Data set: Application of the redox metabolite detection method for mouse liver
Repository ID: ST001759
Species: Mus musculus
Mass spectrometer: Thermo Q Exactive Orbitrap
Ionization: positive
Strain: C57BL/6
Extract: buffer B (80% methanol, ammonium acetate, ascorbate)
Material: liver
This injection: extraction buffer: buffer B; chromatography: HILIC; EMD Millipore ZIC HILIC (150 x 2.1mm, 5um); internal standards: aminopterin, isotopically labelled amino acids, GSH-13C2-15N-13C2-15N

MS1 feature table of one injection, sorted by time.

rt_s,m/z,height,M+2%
708,673.090,1.0e5,-
708,326.056,6.1e4,-
708,70.571,5.3e4,-
708,375.053,5.1e4,-
708,370.098,4.6e4,-
708,70.570,3.9e4,-
708,208.191,3.2e4,-
708,198.113,2.7e4,-
708,424.363,2.6e4,-
708,550.218,2.4e4,-
710,177.141,1.9e5,-
710,669.079,1.4e5,41
710,711.126,1.2e5,-
710,733.108,1.1e5,-
710,484.116,9.2e4,-
710,308.081,8.9e4,-
710,749.075,6.9e4,-
710,695.070,4.5e4,-
710,691.059,4.0e4,-
710,340.267,3.4e4,-
710,225.196,3.3e4,-
710,116.071,3.2e4,-
710,332.005,3.2e4,-
710,400.254,3.1e4,-
710,464.144,3.1e4,-
710,287.221,3.1e4,-
710,90.055,3.0e4,-
713,755.090,9.9e4,-
713,122.071,5.1e4,-
713,771.058,4.0e4,-
713,350.326,3.9e4,-
713,239.923,3.7e4,-
713,421.322,3.4e4,-
713,183.102,3.3e4,-
713,672.077,2.2e4,-
715,142.939,1.5e5,-
715,260.001,4.8e4,-
715,476.395,4.7e4,-
715,556.138,4.3e4,-
715,262.888,4.0e4,-
715,409.183,3.8e4,-
715,435.300,3.8e4,-
715,190.050,3.6e4,-
715,186.149,3.5e4,-
715,166.107,3.5e4,-
715,218.975,3.4e4,-
715,415.211,3.4e4,-
715,177.091,3.3e4,-
715,664.462,3.3e4,-
715,179.064,3.3e4,-
715,127.075,3.0e4,-
715,117.139,2.9e4,-
715,211.169,2.7e4,-
715,358.980,2.6e4,-
715,708.487,2.3e4,-
715,236.985,2.2e4,-
715,614.483,2.1e4,-
715,247.227,2.0e4,-
717,164.921,1.7e5,-
717,620.436,4.7e4,-
717,177.136,4.6e4,-
717,240.956,4.4e4,-
717,204.913,4.3e4,-
717,259.021,4.2e4,-
717,177.085,3.9e4,-
717,148.025,3.4e4,-
717,238.888,2.9e4,-
717,224.979,2.8e4,-
717,220.178,2.8e4,-
717,252.123,2.5e4,-
717,224.084,2.4e4,-
717,142.086,2.4e4,-
717,191.128,2.3e4,-
717,139.075,2.2e4,-
717,181.123,2.2e4,-
717,223.945,2.1e4,-
717,136.076,2.0e4,-
719,444.031,1.1e5,-
719,82.065,3.0e4,-
719,466.013,3.0e4,-
719,299.013,3.0e4,-
719,280.105,2.6e4,-
719,155.118,2.4e4,-
719,187.133,2.2e4,-
719,685.202,2.2e4,-
721,332.999,3.0e4,-
724,98.984,5.0e4,-
724,238.898,4.2e4,-
724,173.165,3.9e4,-
724,364.136,2.5e4,-
724,226.097,2.3e4,-
724,223.955,2.0e4,-
726,204.154,3.8e4,-
726,244.933,3.6e4,-
726,198.906,3.3e4,-
726,220.133,3.0e4,-
726,287.222,2.7e4,-
726,226.159,2.7e4,-
726,197.009,2.7e4,-
726,197.154,2.4e4,-
